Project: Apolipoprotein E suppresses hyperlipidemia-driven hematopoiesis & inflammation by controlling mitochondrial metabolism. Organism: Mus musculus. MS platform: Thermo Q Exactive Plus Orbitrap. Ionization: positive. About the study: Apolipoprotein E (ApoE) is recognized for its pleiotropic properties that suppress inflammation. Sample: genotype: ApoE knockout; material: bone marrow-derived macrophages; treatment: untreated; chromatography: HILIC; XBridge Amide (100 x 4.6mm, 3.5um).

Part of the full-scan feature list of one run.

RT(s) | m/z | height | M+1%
511 | 183.078 | 1.4e5 | -
511 | 245.149 | 1.4e5 | -
511 | 168.063 | 1.1e5 | -
511 | 280.049 | 1.1e5 | -
511 | 182.070 | 1.1e5 | -
511 | 118.065 | 9.4e4 | -
511 | 205.489 | 6.0e4 | -
511 | 182.053 | 5.7e4 | -
513 | 193.998 | 4.7e5 | -
513 | 131.118 | 2.7e5 | -
513 | 279.063 | 2.0e5 | -
513 | 241.103 | 2.0e5 | -
513 | 335.106 | 1.9e5 | -
513 | 204.154 | 1.7e5 | -
513 | 263.085 | 1.6e5 | -
513 | 203.076 | 1.3e5 | -
513 | 257.081 | 1.3e5 | -
513 | 132.088 | 1.2e5 | -
513 | 180.022 | 1.1e5 | -
513 | 275.053 | 1.1e5 | -
513 | 118.101 | 1.1e5 | -
513 | 114.091 | 9.9e4 | -
513 | 260.027 | 9.5e4 | -
513 | 85.028 | 9.3e4 | -
513 | 333.132 | 9.2e4 | -
513 | 227.069 | 7.8e4 | -
513 | 118.076 | 7.2e4 | -
513 | 184.037 | 6.1e4 | -
513 | 260.044 | 6.0e4 | -
514 | 118.082 | 6.5e5 | -
514 | 168.044 | 2.9e5 | -
514 | 126.054 | 1.4e5 | -
514 | 359.124 | 1.2e5 | -
514 | 261.048 | 1.2e5 | -
514 | 186.112 | 6.8e4 | -
514 | 201.026 | 6.6e4 | -
514 | 259.892 | 6.0e4 | -
514 | 184.062 | 5.9e4 | -
518 | 169.986 | 9.8e5 | -
518 | 265.126 | 4.1e5 | -
518 | 307.095 | 3.6e5 | -
518 | 265.100 | 3.4e5 | -
518 | 332.956 | 1.3e5 | -
518 | 232.118 | 1.2e5 | -
518 | 166.054 | 1.2e5 | -
518 | 316.136 | 1.0e5 | -
518 | 147.168 | 8.4e4 | -
519 | 164.128 | 2.4e5 | -
519 | 211.012 | 2.0e5 | -
519 | 126.005 | 2.0e5 | -
519 | 295.000 | 2.0e5 | -
519 | 276.144 | 1.8e5 | -
519 | 267.127 | 1.3e5 | -
519 | 66.277 | 1.1e5 | -
519 | 420.015 | 1.1e5 | -
519 | 286.998 | 1.1e5 | -
521 | 246.022 | 5.9e5 | -
521 | 104.071 | 5.1e5 | -
521 | 106.086 | 2.5e5 | -
521 | 139.098 | 2.3e5 | -
521 | 230.044 | 2.3e5 | -
521 | 224.094 | 2.0e5 | -
521 | 163.098 | 1.3e5 | -
521 | 314.032 | 1.2e5 | -
521 | 140.082 | 1.2e5 | -
521 | 287.048 | 1.1e5 | -
521 | 265.017 | 9.9e4 | -
521 | 267.963 | 7.7e4 | -
523 | 398.032 | 1.1e6 | -
523 | 248.149 | 8.4e5 | 13
523 | 189.030 | 7.5e5 | -
523 | 523.048 | 4.7e5 | -
523 | 273.018 | 3.9e5 | -
523 | 330.010 | 3.5e5 | -
523 | 126.073 | 2.3e5 | -
523 | 626.079 | 2.2e5 | -
523 | 185.059 | 2.1e5 | -
523 | 137.071 | 1.2e5 | -
523 | 204.995 | 1.0e5 | -
524 | 501.065 | 6.3e5 | -
524 | 518.092 | 4.6e5 | -
524 | 171.076 | 2.8e5 | -
524 | 664.035 | 2.5e5 | -
524 | 126.014 | 2.4e5 | -
524 | 561.003 | 1.5e5 | -
524 | 789.049 | 1.3e5 | -
524 | 143.042 | 1.3e5 | -
524 | 167.041 | 1.0e5 | -
524 | 400.028 | 9.8e4 | -
526 | 108.011 | 6.5e5 | -
526 | 127.019 | 6.1e5 | -
526 | 393.077 | 4.8e5 | -
526 | 435.989 | 3.8e5 | -
526 | 174.124 | 2.2e5 | -
526 | 163.969 | 2.1e5 | -
526 | 182.048 | 1.5e5 | -
526 | 332.110 | 1.3e5 | -
526 | 666.031 | 9.5e4 | -
526 | 365.156 | 7.9e4 | -
526 | 262.978 | 7.4e4 | -
526 | 168.048 | 7.1e4 | -
528 | 576.976 | 6.8e5 | -
528 | 126.015 | 6.6e5 | -
528 | 375.098 | 5.9e5 | -
528 | 310.974 | 5.7e5 | -
528 | 288.992 | 4.7e5 | -
528 | 402.097 | 3.3e5 | -
528 | 304.061 | 3.2e5 | -
528 | 473.945 | 2.9e5 | -
528 | 126.031 | 2.2e5 | -
528 | 130.050 | 2.1e5 | -
528 | 446.135 | 1.9e5 | -
528 | 701.990 | 1.8e5 | -
528 | 578.974 | 1.8e5 | -
528 | 331.060 | 1.7e5 | -
528 | 241.085 | 1.4e5 | -
528 | 598.958 | 1.4e5 | -
528 | 418.035 | 1.1e5 | -
528 | 827.003 | 1.1e5 | -
528 | 251.050 | 8.8e4 | -
528 | 269.044 | 8.5e4 | -
528 | 277.104 | 7.7e4 | -
529 | 489.919 | 1.0e6 | -
529 | 348.930 | 8.8e5 | -
529 | 370.929 | 3.7e5 | -
529 | 352.958 | 3.1e5 | -
529 | 614.932 | 3.0e5 | -
529 | 652.888 | 3.0e5 | -
529 | 126.030 | 2.7e5 | -
529 | 70.065 | 2.6e5 | -
529 | 164.977 | 2.5e5 | -
529 | 242.090 | 2.4e5 | -
529 | 511.900 | 2.3e5 | -
529 | 350.927 | 1.6e5 | -
529 | 176.008 | 1.3e5 | -
529 | 302.972 | 9.7e4 | -
529 | 447.346 | 6.7e4 | -
529 | 318.077 | 6.5e4 | -
531 | 527.874 | 9.1e5 | -
531 | 328.945 | 5.2e5 | -
531 | 466.908 | 4.9e5 | -
531 | 305.936 | 4.3e5 | -
531 | 287.964 | 4.0e5 | -
531 | 531.902 | 4.0e5 | -
531 | 529.872 | 3.7e5 | -
531 | 201.926 | 3.3e5 | -
531 | 491.916 | 3.3e5 | -
531 | 201.943 | 2.9e5 | -
531 | 446.907 | 2.5e5 | -
531 | 285.934 | 2.2e5 | -
531 | 385.941 | 1.8e5 | -
531 | 359.922 | 1.7e5 | -
531 | 201.921 | 1.5e5 | -
531 | 84.911 | 1.3e5 | -
531 | 261.946 | 1.2e5 | -
531 | 279.894 | 1.1e5 | -
533 | 401.915 | 8.8e5 | -
533 | 560.857 | 8.7e5 | -
533 | 275.866 | 8.6e5 | -
533 | 381.913 | 6.7e5 | -
533 | 464.878 | 6.3e5 | -
533 | 277.863 | 5.4e5 | -
533 | 193.998 | 4.9e5 | -
533 | 658.834 | 4.0e5 | -
533 | 303.906 | 3.2e5 | -
533 | 562.855 | 3.1e5 | -
533 | 625.850 | 2.9e5 | -
533 | 202.933 | 2.8e5 | -
533 | 438.836 | 2.5e5 | -
533 | 205.928 | 2.4e5 | -
533 | 499.892 | 2.4e5 | -
533 | 564.885 | 2.4e5 | -
533 | 403.913 | 2.2e5 | -
533 | 136.920 | 1.6e5 | -
533 | 62.060 | 1.4e5 | -
533 | 440.833 | 1.3e5 | -
533 | 457.899 | 9.8e4 | -
533 | 79.964 | 6.7e4 | -
533 | 157.097 | 6.6e4 | -
533 | 79.981 | 6.2e4 | -
534 | 136.934 | 8.7e5 | -
534 | 497.862 | 7.0e5 | -
534 | 479.890 | 3.6e5 | -
534 | 289.959 | 3.4e5 | -
534 | 373.843 | 3.4e5 | -
534 | 375.840 | 2.2e5 | -
534 | 471.820 | 2.2e5 | -
534 | 577.867 | 2.0e5 | -
534 | 136.949 | 2.0e5 | -
534 | 401.882 | 1.8e5 | -
534 | 383.911 | 1.8e5 | -
534 | 98.000 | 1.6e5 | -
534 | 481.888 | 1.6e5 | -
534 | 473.817 | 1.3e5 | -
534 | 280.046 | 7.5e4 | -
536 | 593.841 | 1.1e6 | -
536 | 140.936 | 9.5e5 | -
536 | 691.816 | 6.4e5 | -
536 | 234.905 | 5.2e5 | -
536 | 595.839 | 4.6e5 | -
